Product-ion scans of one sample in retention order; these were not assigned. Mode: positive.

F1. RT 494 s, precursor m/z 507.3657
507.362 = 100.00
505.377 = 4.14
505.330 = 2.96
382.267 = 3.50
381.268 = 6.88
347.244 = 3.95
264.168 = 3.82
263.164 = 22.41
195.101 = 2.98
167.064 = 4.23

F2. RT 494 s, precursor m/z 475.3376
475.341 = 15.16
473.380 = 4.43
473.330 = 5.99
332.274 = 6.30
304.230 = 28.76
303.228 = 100.00
303.142 = 5.62
195.098 = 26.27

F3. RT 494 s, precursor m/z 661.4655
659.460 = 100.00
658.454 = 56.32
658.373 = 23.49
644.463 = 16.62
559.338 = 14.65
419.250 = 12.92
365.224 = 12.67
365.172 = 12.67
305.143 = 14.90
273.198 = 12.00

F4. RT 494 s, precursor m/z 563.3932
563.390 = 100.00
561.464 = 24.84
561.391 = 45.68
377.259 = 24.00
306.169 = 26.10
298.139 = 26.73
293.244 = 21.47
267.145 = 44.63
207.132 = 41.89
147.067 = 18.10

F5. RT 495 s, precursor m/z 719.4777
719.485 = 93.12
717.549 = 47.41
717.472 = 75.93
716.443 = 38.84
702.516 = 34.01
438.211 = 31.62
437.289 = 34.38
365.136 = 100.00
236.158 = 31.62
111.999 = 27.83

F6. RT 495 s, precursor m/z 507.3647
507.362 = 100.00
505.366 = 5.55
337.269 = 5.06
263.159 = 11.14
251.133 = 4.90
236.129 = 7.06
235.126 = 10.41
213.147 = 5.10
167.070 = 6.93
95.088 = 5.47

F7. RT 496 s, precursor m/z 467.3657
467.370 = 100.00
465.395 = 38.57
465.354 = 49.32
465.314 = 52.00
450.374 = 41.26
292.261 = 63.67
283.268 = 49.32
265.252 = 78.03
247.243 = 59.62
121.098 = 47.97

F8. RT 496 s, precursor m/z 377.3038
377.302 = 100.00
375.287 = 33.20
227.142 = 5.40
186.132 = 6.06
184.125 = 7.51
165.131 = 8.83
149.055 = 6.85
119.095 = 10.14
98.987 = 5.14
98.972 = 10.14

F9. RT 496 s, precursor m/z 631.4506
631.452 = 100.00
629.421 = 32.89
515.351 = 17.79
337.276 = 18.60
335.227 = 14.69
319.234 = 25.73
317.209 = 33.42
249.110 = 28.44
233.150 = 14.55
221.111 = 18.32

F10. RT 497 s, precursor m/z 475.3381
473.350 = 15.37
459.295 = 10.37
457.283 = 10.00
361.269 = 15.93
304.233 = 14.07
303.228 = 100.00
249.135 = 16.11
155.017 = 11.30
123.095 = 9.81
121.106 = 12.78

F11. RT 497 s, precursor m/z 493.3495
491.350 = 100.00
475.369 = 77.19
473.373 = 26.62
323.298 = 35.76
265.263 = 35.76
235.135 = 56.29
210.103 = 28.90
199.143 = 32.71
199.112 = 26.25
95.085 = 28.14

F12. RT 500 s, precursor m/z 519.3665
519.366 = 100.00
517.385 = 58.94
517.289 = 10.47
503.319 = 7.12
385.243 = 6.81
261.184 = 6.71
185.160 = 6.51
151.109 = 7.12
144.115 = 8.94
119.086 = 6.81

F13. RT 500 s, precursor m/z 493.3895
493.396 = 100.00
491.374 = 58.59
491.322 = 26.37
491.004 = 26.37
490.357 = 37.35
477.351 = 26.37
337.260 = 34.42
261.177 = 26.73
177.102 = 31.13
95.087 = 31.49

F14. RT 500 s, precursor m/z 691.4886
689.491 = 100.00
689.454 = 73.71
674.475 = 14.55
577.397 = 27.10
575.408 = 32.38
575.373 = 48.60
377.266 = 16.37
337.064 = 13.72
226.212 = 13.22
219.087 = 12.89

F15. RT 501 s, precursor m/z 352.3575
352.356 = 100.00
312.325 = 15.89
279.236 = 10.63
265.243 = 5.93
236.149 = 6.01
212.204 = 6.18
198.190 = 6.01
184.163 = 7.17
170.152 = 6.92
151.150 = 5.76

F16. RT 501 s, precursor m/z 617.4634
615.453 = 100.00
615.373 = 26.90
614.468 = 17.85
614.420 = 16.86
600.505 = 17.97
335.217 = 24.12
321.240 = 26.46
321.217 = 19.53
320.220 = 25.11
319.227 = 64.41

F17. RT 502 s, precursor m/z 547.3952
545.380 = 15.28
545.354 = 14.33
544.388 = 13.04
319.218 = 23.46
282.141 = 14.45
236.203 = 100.00
235.133 = 13.39
221.117 = 15.88
208.103 = 19.43
207.092 = 38.99

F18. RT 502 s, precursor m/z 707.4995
707.503 = 98.49
705.488 = 46.83
705.431 = 24.56
704.487 = 15.25
591.378 = 23.02
365.128 = 44.85
338.099 = 13.93
337.100 = 100.00
335.133 = 15.36
233.175 = 14.15

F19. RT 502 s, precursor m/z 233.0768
233.074 = 100.00
106.064 = 15.76

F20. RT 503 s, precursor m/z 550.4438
550.437 = 22.38
547.380 = 24.96
295.217 = 37.60
279.237 = 16.14
277.213 = 28.15
277.193 = 21.92
238.209 = 15.53
237.206 = 32.71
236.200 = 100.00
236.132 = 14.61

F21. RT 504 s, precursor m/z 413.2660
413.261 = 100.00
411.375 = 12.07
411.257 = 13.10
395.376 = 26.37
293.216 = 13.28
243.188 = 12.59
227.169 = 18.80
161.130 = 11.72
159.111 = 11.38
133.093 = 15.00

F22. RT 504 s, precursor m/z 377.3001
377.297 = 100.00
375.276 = 6.96
375.191 = 4.47
359.240 = 4.04
321.336 = 3.78
190.100 = 6.19
165.163 = 6.36
161.143 = 3.95
149.061 = 4.04
93.064 = 5.33

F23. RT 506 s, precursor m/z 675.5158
675.512 = 100.00
673.499 = 32.35
672.490 = 8.69
672.465 = 7.29
366.128 = 4.76
365.138 = 14.86
337.101 = 5.89
321.244 = 4.88
319.227 = 8.97
291.183 = 5.77

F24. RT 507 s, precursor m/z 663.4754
661.464 = 100.00
661.399 = 30.12
647.463 = 15.64
533.346 = 30.79
407.196 = 32.11
365.133 = 22.47
321.226 = 17.47
309.158 = 20.14
305.218 = 16.47
291.199 = 16.97

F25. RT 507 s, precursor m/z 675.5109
675.516 = 100.00
673.501 = 54.35
673.368 = 7.08
672.525 = 10.58
365.132 = 24.98
337.108 = 12.33
337.086 = 8.36
335.172 = 10.82
327.222 = 7.64
154.126 = 8.51

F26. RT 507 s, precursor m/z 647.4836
647.485 = 100.00
645.469 = 97.75
644.492 = 12.29
491.360 = 10.89
353.266 = 19.20
349.200 = 13.00
337.265 = 16.52
337.103 = 41.67
291.194 = 20.61
289.177 = 11.13

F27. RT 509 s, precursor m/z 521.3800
521.377 = 100.00
519.375 = 24.21
518.397 = 11.24
505.397 = 19.74
263.150 = 11.53
249.143 = 47.27
240.143 = 11.38
167.062 = 18.02
165.086 = 12.68
123.124 = 13.11

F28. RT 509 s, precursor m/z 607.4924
607.500 = 100.00
605.445 = 97.50
605.386 = 71.52
604.431 = 58.15
590.467 = 59.81
589.481 = 94.55
353.265 = 58.98
309.244 = 66.97
109.101 = 58.98
95.090 = 47.27

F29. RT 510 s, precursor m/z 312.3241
312.323 = 100.00
308.910 = 2.07
295.223 = 2.11
293.201 = 4.33
236.208 = 3.74
211.165 = 3.66
167.102 = 2.15
121.099 = 2.11
105.061 = 2.26
95.047 = 2.19

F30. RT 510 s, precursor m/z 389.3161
389.311 = 100.00
387.230 = 6.17
265.256 = 6.03
231.108 = 6.43
193.111 = 9.38
149.022 = 11.66
135.117 = 7.78
126.058 = 23.33
125.074 = 35.52
124.079 = 8.85

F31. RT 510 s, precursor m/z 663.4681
661.464 = 100.00
661.383 = 35.38
660.439 = 33.26
647.497 = 18.55
517.350 = 25.16
367.278 = 18.12
349.180 = 17.69
335.179 = 22.18
305.213 = 35.61
213.122 = 18.12

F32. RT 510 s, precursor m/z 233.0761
193.122 = 100.00

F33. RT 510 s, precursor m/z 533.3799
533.374 = 100.00
531.381 = 18.64
531.332 = 8.39
439.328 = 5.30
393.338 = 5.48
361.260 = 5.48
321.280 = 7.42
277.234 = 6.09
263.147 = 5.39
244.184 = 5.39

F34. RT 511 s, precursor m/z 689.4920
689.493 = 100.00
687.468 = 18.48
671.492 = 5.69
574.383 = 6.81
573.373 = 16.81
561.373 = 11.09
559.376 = 9.03
559.357 = 8.40
447.267 = 7.59
319.221 = 6.48

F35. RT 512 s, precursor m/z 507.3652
507.359 = 70.65
505.385 = 100.00
491.389 = 37.23
491.360 = 27.86
459.359 = 25.81
333.287 = 22.00
243.135 = 19.95
229.138 = 41.94
227.160 = 30.20
191.088 = 20.24

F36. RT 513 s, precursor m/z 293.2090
291.273 = 39.40
247.217 = 29.69
223.135 = 29.69
205.111 = 30.31
177.135 = 30.31
165.129 = 34.55
151.115 = 100.00
135.070 = 39.40
123.120 = 50.32
95.050 = 52.73

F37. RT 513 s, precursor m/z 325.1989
325.200 = 100.00
269.139 = 11.03
239.129 = 13.28
195.070 = 11.03
193.110 = 7.27
159.116 = 11.28
159.048 = 18.04

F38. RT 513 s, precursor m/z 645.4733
645.466 = 100.00
643.512 = 10.10
643.455 = 21.68
643.407 = 14.64
353.284 = 6.98
333.157 = 9.72
291.191 = 11.52
291.171 = 11.46
233.072 = 10.84
176.141 = 6.41

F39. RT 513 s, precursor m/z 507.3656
507.366 = 100.00
505.405 = 56.84
505.375 = 29.79
505.313 = 36.77
297.276 = 30.69
279.200 = 31.30
253.148 = 30.69
141.089 = 34.64
131.090 = 31.62
121.104 = 33.13

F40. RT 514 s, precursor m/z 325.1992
325.195 = 100.00
323.286 = 4.00
322.832 = 5.11
251.163 = 7.78
245.193 = 15.78
139.979 = 8.22
139.127 = 11.11
111.121 = 10.00
105.070 = 14.22

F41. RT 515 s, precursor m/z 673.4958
673.496 = 100.00
671.480 = 22.12
671.326 = 3.36
403.241 = 4.29
375.237 = 2.26
333.194 = 2.26
319.225 = 9.79
303.231 = 4.23
291.197 = 3.85
261.219 = 2.24

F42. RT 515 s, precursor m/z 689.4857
689.495 = 100.00
687.480 = 29.27
687.398 = 12.70
671.486 = 11.43
573.384 = 11.53
561.379 = 12.02
560.354 = 14.05
559.365 = 29.74
447.251 = 11.72
319.238 = 12.60

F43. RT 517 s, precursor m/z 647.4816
647.484 = 100.00
645.464 = 49.39
632.485 = 12.66
631.480 = 23.63
377.266 = 11.51
353.282 = 12.56
337.103 = 25.12
335.183 = 13.01
333.203 = 17.87
333.170 = 12.56

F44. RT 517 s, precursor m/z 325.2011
325.204 = 100.00
323.201 = 8.33
305.254 = 10.57
265.238 = 12.60
237.114 = 8.33
179.146 = 9.15
163.151 = 11.18
143.105 = 9.96
135.117 = 13.62
109.105 = 7.72

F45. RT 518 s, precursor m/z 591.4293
591.421 = 100.00
589.449 = 68.31
588.387 = 24.24
298.138 = 38.77
295.219 = 32.74
267.152 = 22.30
249.151 = 29.37
207.133 = 46.02
169.122 = 23.72
124.050 = 23.01

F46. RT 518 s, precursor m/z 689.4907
689.499 = 91.65
687.482 = 100.00
686.486 = 87.55
686.372 = 17.99
685.487 = 12.17
573.371 = 13.23
559.354 = 14.03
447.276 = 14.55
433.293 = 21.17
317.211 = 15.87

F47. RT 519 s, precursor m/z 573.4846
573.483 = 100.00
571.429 = 48.51
570.462 = 14.62
557.463 = 17.27
317.176 = 23.25
293.213 = 32.71
277.224 = 14.28
275.207 = 12.95
173.116 = 14.78
157.107 = 14.62

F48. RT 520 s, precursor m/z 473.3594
368.775 = 12.92
332.214 = 11.33
331.260 = 100.00
303.220 = 12.24
297.284 = 16.77
269.230 = 12.47
238.136 = 12.69
233.156 = 10.43
200.133 = 16.77
132.109 = 12.24

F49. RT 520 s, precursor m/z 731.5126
731.509 = 84.38
729.518 = 26.98
729.470 = 36.16
435.287 = 22.61
435.235 = 19.46
376.257 = 21.23
375.245 = 100.00
333.202 = 46.17
193.115 = 18.63
175.136 = 17.26

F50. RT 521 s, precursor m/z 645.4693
643.461 = 84.72
642.460 = 100.00
642.393 = 20.17
631.514 = 22.20
543.373 = 30.97
431.271 = 21.80
377.274 = 24.45
353.267 = 20.57
291.190 = 35.25
265.143 = 22.41

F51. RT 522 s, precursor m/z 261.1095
261.107 = 100.00
139.055 = 4.31

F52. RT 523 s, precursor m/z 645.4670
645.464 = 100.00
643.513 = 19.48
643.460 = 48.93
642.477 = 35.62
631.502 = 10.08
543.370 = 14.33
515.341 = 14.44
445.296 = 10.41
390.225 = 10.97
365.229 = 9.97

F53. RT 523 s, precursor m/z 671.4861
671.481 = 100.00
669.489 = 9.70
669.444 = 6.74
668.500 = 5.98
635.530 = 5.10
413.258 = 7.12
389.209 = 5.42
375.246 = 8.69
333.195 = 5.73
319.212 = 7.06

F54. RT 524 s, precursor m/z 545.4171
545.418 = 100.00
543.404 = 1.63
489.423 = 1.63
372.309 = 1.81
319.241 = 1.92
319.197 = 1.94
292.190 = 2.50
291.193 = 17.14
291.159 = 4.17
263.168 = 2.83

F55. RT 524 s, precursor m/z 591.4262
591.420 = 69.09
589.455 = 44.46
337.276 = 51.37
321.287 = 31.40
309.239 = 72.61
298.139 = 41.24
267.154 = 44.17
251.125 = 30.47
207.138 = 100.00
207.104 = 48.32

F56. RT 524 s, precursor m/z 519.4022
517.390 = 100.00
511.876 = 29.56
319.215 = 83.77
267.191 = 30.55
263.103 = 53.22
255.132 = 30.55
249.149 = 58.14
183.097 = 32.52
157.127 = 30.04
115.076 = 36.96

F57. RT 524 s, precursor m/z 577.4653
575.418 = 96.86
575.347 = 33.57
560.483 = 32.17
365.132 = 36.71
337.105 = 46.86
321.214 = 39.17
319.185 = 40.22
295.209 = 82.52
277.205 = 100.00
180.150 = 40.55

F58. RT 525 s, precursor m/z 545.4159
545.417 = 100.00
543.403 = 6.34
315.181 = 5.47
292.200 = 6.08
291.187 = 11.02
265.233 = 5.47
217.137 = 5.55
169.027 = 5.82
133.104 = 8.51
109.097 = 6.95

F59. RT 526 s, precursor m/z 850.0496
850.055 = 42.68
848.514 = 19.69
847.581 = 59.28
846.612 = 25.49
809.032 = 21.42
808.017 = 94.58
807.996 = 100.00
807.811 = 19.12
675.985 = 23.94
319.933 = 17.76

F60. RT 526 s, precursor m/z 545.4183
545.417 = 100.00
543.421 = 6.04
542.440 = 5.12
489.389 = 4.96
337.097 = 8.79
291.198 = 7.28
291.167 = 5.07
263.159 = 22.49
175.160 = 4.69
133.095 = 3.72

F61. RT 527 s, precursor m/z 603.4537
603.458 = 100.00
601.525 = 5.85
601.439 = 28.08
600.503 = 6.26
600.425 = 4.95
599.507 = 4.30
365.139 = 11.76
321.211 = 5.35
320.238 = 4.25
265.174 = 4.65

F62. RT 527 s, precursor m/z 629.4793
629.478 = 100.00
627.463 = 22.71
627.429 = 16.41
627.341 = 8.09
615.508 = 8.31
609.528 = 8.38
591.476 = 6.16
319.215 = 8.17
251.127 = 8.24
109.091 = 5.87

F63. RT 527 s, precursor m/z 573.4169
573.423 = 82.37
571.431 = 72.95
571.393 = 42.58
555.436 = 18.35
319.191 = 62.35
318.170 = 25.66
317.177 = 100.00
317.122 = 23.29
291.183 = 18.59
261.109 = 18.35

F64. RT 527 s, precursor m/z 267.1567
267.156 = 100.00
265.185 = 13.10
251.208 = 33.94
249.141 = 5.06
235.145 = 16.37
233.112 = 11.31
155.105 = 14.28

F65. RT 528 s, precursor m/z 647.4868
647.479 = 100.00
645.450 = 46.97
644.502 = 10.19
644.448 = 11.36
631.495 = 13.13
516.323 = 10.19
339.299 = 10.94
337.103 = 42.09
319.229 = 22.64
207.106 = 11.28

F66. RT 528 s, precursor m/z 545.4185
292.188 = 64.90
291.184 = 72.50
290.153 = 48.85
289.176 = 53.45
265.172 = 53.45
231.183 = 46.55
211.076 = 50.38
209.075 = 100.00
163.149 = 57.24
161.135 = 52.68

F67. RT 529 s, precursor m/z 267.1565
267.153 = 100.00
265.269 = 14.34
265.173 = 9.77
251.205 = 6.86
248.158 = 5.82
142.080 = 15.59
93.060 = 14.76

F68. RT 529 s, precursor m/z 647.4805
647.479 = 100.00
645.466 = 37.84
645.312 = 6.51
633.493 = 6.99
629.471 = 5.66
391.250 = 5.80
353.278 = 6.27
339.286 = 5.51
337.098 = 28.66
319.225 = 8.08

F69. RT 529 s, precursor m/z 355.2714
355.275 = 100.00
353.197 = 12.43
310.316 = 21.68
294.283 = 13.87
240.070 = 13.87
239.241 = 17.35
226.184 = 11.56
196.169 = 20.81
173.155 = 14.45
164.084 = 14.73

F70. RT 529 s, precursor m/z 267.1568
267.156 = 100.00
251.206 = 9.07
249.123 = 4.17
249.103 = 2.94
209.123 = 9.56
155.104 = 12.26
107.085 = 17.41

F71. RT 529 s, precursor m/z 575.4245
575.417 = 100.00
573.453 = 16.81
573.417 = 17.32
573.367 = 8.36
557.472 = 11.18
319.199 = 26.88
295.220 = 12.20
295.190 = 11.43
291.199 = 15.61
83.063 = 7.25

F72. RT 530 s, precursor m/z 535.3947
535.392 = 93.90
533.441 = 25.24
533.365 = 13.48
517.450 = 16.74
375.290 = 19.43
367.233 = 16.60
305.210 = 21.70
278.182 = 18.02
277.178 = 100.00
185.151 = 15.47

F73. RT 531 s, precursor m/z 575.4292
575.422 = 100.00
573.450 = 20.12
573.409 = 12.26
572.439 = 10.71
295.230 = 12.02
293.212 = 31.79
292.205 = 15.83
291.195 = 20.72
275.210 = 17.50
260.235 = 11.90

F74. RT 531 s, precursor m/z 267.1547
267.155 = 100.00
249.086 = 8.42
168.076 = 9.20
155.109 = 8.42
125.060 = 11.74

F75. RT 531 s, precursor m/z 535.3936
535.392 = 100.00
533.413 = 29.13
393.284 = 13.16
367.246 = 29.47
305.199 = 12.26
278.168 = 12.82
277.178 = 71.44
214.083 = 13.27
183.096 = 37.92
167.068 = 14.62

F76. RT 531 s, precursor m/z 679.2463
677.531 = 24.21
677.453 = 15.49
676.524 = 34.13
675.511 = 24.46
367.139 = 7.59
366.128 = 16.43
365.134 = 100.00
338.105 = 11.51
337.103 = 60.60
263.243 = 7.27

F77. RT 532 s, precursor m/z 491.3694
491.367 = 100.00
489.369 = 25.83
360.290 = 40.31
359.289 = 55.03
346.281 = 18.93
345.282 = 58.35
331.261 = 19.82
317.240 = 19.60
317.219 = 16.93
213.148 = 19.37

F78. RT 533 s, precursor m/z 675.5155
675.519 = 100.00
673.486 = 98.49
672.485 = 13.00
588.445 = 7.23
587.474 = 8.89
365.139 = 39.82
337.105 = 26.73
321.244 = 8.17
263.223 = 6.93
184.074 = 8.67

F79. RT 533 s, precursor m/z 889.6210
889.622 = 100.00
887.636 = 3.93
887.582 = 2.64
886.636 = 2.48
885.632 = 1.96
885.566 = 1.88
689.416 = 1.82
545.414 = 1.82
227.189 = 1.73
207.133 = 1.74

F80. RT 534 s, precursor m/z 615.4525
613.479 = 57.42
613.396 = 32.41
350.270 = 30.06
337.278 = 29.68
334.209 = 40.23
334.115 = 28.90
333.211 = 85.16
331.178 = 35.16
321.242 = 100.00
297.090 = 28.12

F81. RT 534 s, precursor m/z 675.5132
675.515 = 100.00
673.501 = 83.64
673.390 = 11.60
559.350 = 12.07
545.353 = 8.84
447.304 = 8.21
365.134 = 54.93
337.102 = 17.83
336.219 = 8.37
335.219 = 8.68

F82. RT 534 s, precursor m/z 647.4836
647.479 = 100.00
645.458 = 34.25
631.499 = 10.20
392.243 = 10.83
353.268 = 13.10
339.317 = 10.33
337.104 = 60.21
335.219 = 10.83
184.081 = 9.83
103.055 = 11.33

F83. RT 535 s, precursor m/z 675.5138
675.520 = 97.85
673.508 = 100.00
673.367 = 14.97
672.509 = 14.62
657.494 = 9.68
559.374 = 14.55
433.293 = 13.95
365.141 = 47.39
337.108 = 18.42
335.219 = 9.55

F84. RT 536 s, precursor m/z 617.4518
617.458 = 84.62
615.452 = 100.00
614.446 = 9.23
515.368 = 6.63
337.232 = 8.17
335.175 = 9.33
333.212 = 18.55
319.233 = 13.07
263.237 = 6.73
174.135 = 7.60

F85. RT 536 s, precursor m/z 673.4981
673.496 = 100.00
671.480 = 26.98
657.511 = 4.56
559.390 = 6.03
546.378 = 6.12
545.359 = 10.41
533.367 = 4.82
433.303 = 4.60
377.262 = 8.68
335.212 = 4.34

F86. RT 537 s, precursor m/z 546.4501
544.409 = 26.25
543.376 = 17.32
319.224 = 20.54
291.190 = 30.93
290.166 = 21.78
261.153 = 100.00
245.159 = 17.32
175.126 = 16.59
172.116 = 17.32
142.124 = 16.83

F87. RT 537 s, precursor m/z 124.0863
124.090 = 100.00
105.956 = 5.31

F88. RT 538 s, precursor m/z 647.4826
647.483 = 100.00
645.464 = 78.96
645.381 = 16.69
629.504 = 10.90
367.252 = 11.68
365.146 = 10.79
337.104 = 38.72
335.235 = 10.46
323.302 = 12.46
249.147 = 14.01

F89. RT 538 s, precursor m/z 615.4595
615.457 = 100.00
612.503 = 8.83
599.501 = 9.31
333.200 = 17.57
333.157 = 9.39
321.281 = 10.05
321.240 = 17.08
270.214 = 6.86
219.137 = 6.95
83.063 = 8.01

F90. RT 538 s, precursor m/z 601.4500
599.417 = 96.81
598.487 = 62.40
365.129 = 80.81
345.203 = 72.80
320.177 = 64.80
319.198 = 100.00
313.276 = 63.23
275.228 = 61.61
233.230 = 67.21
196.206 = 64.80

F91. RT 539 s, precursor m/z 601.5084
601.507 = 100.00
599.417 = 8.73
525.420 = 7.75
503.455 = 8.81
489.417 = 8.37
337.096 = 8.28
311.219 = 8.64
247.242 = 7.21
227.166 = 8.28
206.201 = 8.55

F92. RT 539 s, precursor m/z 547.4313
547.437 = 100.00
545.415 = 25.56
545.359 = 10.50
337.096 = 15.56
319.181 = 9.11
317.167 = 9.88
267.171 = 12.92
264.185 = 15.32
189.112 = 13.79
173.121 = 8.86

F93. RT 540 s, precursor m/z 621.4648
621.471 = 100.00
619.499 = 16.16
619.451 = 22.85
618.480 = 14.53
603.473 = 8.39
533.363 = 17.66
379.234 = 8.73
313.262 = 9.07
263.163 = 7.78
207.099 = 10.85

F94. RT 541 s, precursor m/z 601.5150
601.518 = 100.00
599.495 = 5.07
599.446 = 14.97
365.117 = 6.42
349.182 = 4.48
333.279 = 6.77
315.276 = 5.13
220.211 = 4.36
183.131 = 6.07
178.139 = 5.66

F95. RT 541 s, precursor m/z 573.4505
573.444 = 100.00
571.434 = 30.57
571.340 = 8.75
321.240 = 5.64
319.227 = 16.65
319.180 = 7.22
317.193 = 8.85
289.174 = 5.64
229.140 = 4.37
180.137 = 4.16

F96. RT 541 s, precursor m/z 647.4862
647.481 = 100.00
645.529 = 10.96
645.471 = 42.02
631.489 = 7.26
629.470 = 13.61
545.362 = 6.57
532.375 = 13.07
531.373 = 20.41
364.215 = 6.81
337.106 = 42.77

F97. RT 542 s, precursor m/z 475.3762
473.354 = 100.00
397.289 = 84.34
384.305 = 74.95
337.300 = 89.01
303.224 = 85.89
301.053 = 96.84
267.155 = 84.34
257.086 = 74.95
225.170 = 73.39
173.070 = 79.67

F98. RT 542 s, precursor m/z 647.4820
647.490 = 100.00
645.465 = 82.28
644.535 = 15.34
629.473 = 14.53
532.368 = 19.48
531.358 = 19.60
405.261 = 17.36
353.255 = 13.57
337.098 = 55.27
335.190 = 15.59

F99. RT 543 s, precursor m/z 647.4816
647.482 = 100.00
645.466 = 24.41
629.483 = 6.73
559.403 = 9.91
531.349 = 4.73
489.345 = 4.03
433.254 = 5.05
367.255 = 5.42
337.106 = 10.68
334.215 = 4.24

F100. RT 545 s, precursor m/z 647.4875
647.483 = 100.00
645.512 = 21.35
645.462 = 27.42
517.348 = 22.67
337.106 = 21.22
319.231 = 6.99
227.201 = 12.76
223.128 = 8.38
209.109 = 9.84
183.148 = 10.06

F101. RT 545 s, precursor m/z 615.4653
615.460 = 100.00
337.272 = 72.95
337.233 = 41.89
321.278 = 43.82
298.140 = 27.42
251.129 = 44.41
227.175 = 39.38
227.150 = 33.01
209.142 = 35.72
207.136 = 40.55

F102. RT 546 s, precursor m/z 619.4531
619.446 = 60.84
337.274 = 53.17
321.269 = 26.71
298.133 = 19.56
267.156 = 35.86
266.147 = 14.56
251.125 = 30.08
208.140 = 19.86
207.137 = 100.00
124.047 = 12.40

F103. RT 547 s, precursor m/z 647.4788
647.477 = 100.00
645.463 = 25.10
631.473 = 11.85
545.373 = 28.64
517.351 = 19.68
391.286 = 9.89
339.282 = 9.42
337.105 = 44.12
227.208 = 7.93
171.116 = 8.49

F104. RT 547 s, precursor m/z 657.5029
657.498 = 100.00
655.486 = 15.30
654.475 = 11.86
401.235 = 5.71
316.062 = 5.34
235.128 = 4.46
210.172 = 5.49
169.122 = 7.76
125.102 = 4.46
104.063 = 4.68

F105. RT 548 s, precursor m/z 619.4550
619.454 = 100.00
617.498 = 22.68
338.279 = 22.13
337.273 = 92.24
321.279 = 38.72
321.239 = 25.39
298.136 = 72.75
267.155 = 39.55
251.123 = 43.99
207.136 = 77.54

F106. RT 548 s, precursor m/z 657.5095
657.504 = 100.00
655.493 = 12.99
501.375 = 3.87
401.233 = 4.75
365.230 = 4.24
365.138 = 4.18
333.186 = 3.87
281.247 = 4.50
227.168 = 6.87
213.113 = 3.93

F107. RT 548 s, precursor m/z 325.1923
322.237 = 91.91
308.236 = 50.00
308.154 = 59.48
307.258 = 85.13
307.091 = 100.00
243.215 = 52.70
220.170 = 59.48
211.174 = 43.26
151.139 = 62.17
149.133 = 75.69

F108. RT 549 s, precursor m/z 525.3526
525.354 = 100.00
509.415 = 2.64
380.274 = 2.81
250.206 = 2.95
228.157 = 2.46
227.171 = 2.86
227.120 = 2.55
163.075 = 2.64
149.136 = 2.81
100.079 = 2.42

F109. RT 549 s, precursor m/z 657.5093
657.512 = 100.00
655.480 = 41.72
655.374 = 10.09
499.419 = 6.37
457.296 = 5.98
392.307 = 7.64
340.313 = 5.68
307.184 = 7.35
228.135 = 6.27
115.121 = 7.45

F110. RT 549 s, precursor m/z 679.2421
677.511 = 7.96
677.447 = 6.21
676.512 = 21.78
676.472 = 9.14
367.132 = 5.81
366.142 = 21.95
365.135 = 100.00
338.099 = 9.37
337.111 = 33.01
223.089 = 7.51

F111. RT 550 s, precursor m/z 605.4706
605.471 = 66.02
603.458 = 100.00
603.399 = 18.04
603.282 = 7.30
589.474 = 9.36
589.433 = 6.64
365.140 = 8.09
339.296 = 7.24
293.205 = 7.73
267.159 = 9.30

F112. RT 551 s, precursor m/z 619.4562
619.455 = 92.43
617.481 = 15.31
337.276 = 28.25
321.272 = 18.38
298.137 = 47.44
267.162 = 41.21
266.153 = 17.60
251.124 = 25.90
207.135 = 100.00
207.101 = 30.54

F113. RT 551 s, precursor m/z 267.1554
267.153 = 100.00
265.143 = 5.15
251.198 = 18.68
209.092 = 12.72
205.189 = 6.92
155.102 = 7.41
109.104 = 4.03

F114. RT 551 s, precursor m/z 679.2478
677.540 = 46.39
677.479 = 10.40
676.526 = 17.81
675.506 = 6.96
434.306 = 7.42
366.141 = 25.76
365.132 = 100.00
338.108 = 15.73
337.105 = 56.69
311.266 = 7.68

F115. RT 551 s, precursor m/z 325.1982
325.200 = 100.00
323.224 = 8.92
323.104 = 15.75
322.031 = 6.30
308.200 = 12.60
306.265 = 4.46
281.901 = 5.51
269.146 = 12.60
191.173 = 10.76
158.963 = 15.22

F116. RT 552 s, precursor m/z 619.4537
619.451 = 74.32
617.489 = 23.86
617.420 = 14.98
337.271 = 28.27
298.138 = 13.73
267.150 = 30.62
251.127 = 20.04
249.142 = 10.94
208.138 = 13.88
207.135 = 100.00

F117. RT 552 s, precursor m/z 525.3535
353.199 = 76.11
333.248 = 94.00
329.143 = 70.17
299.229 = 83.60
251.199 = 100.00
243.208 = 82.06
235.208 = 67.15
224.188 = 74.63
111.115 = 79.09
91.031 = 82.06

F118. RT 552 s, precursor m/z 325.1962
323.262 = 41.27
323.171 = 82.54
323.138 = 100.00
323.109 = 66.65
307.156 = 55.54
297.097 = 58.73
284.146 = 66.65
266.929 = 95.23
251.197 = 68.23
223.153 = 39.66

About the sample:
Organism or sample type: Homo sapiens
Acquired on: maXis
Sample: material: skin swab; treatment: decomposition of donor body outdoors; clinical group: deceased; extract: 80% methanol; method: reverse phase C18, positive ESI, maXis II
Study: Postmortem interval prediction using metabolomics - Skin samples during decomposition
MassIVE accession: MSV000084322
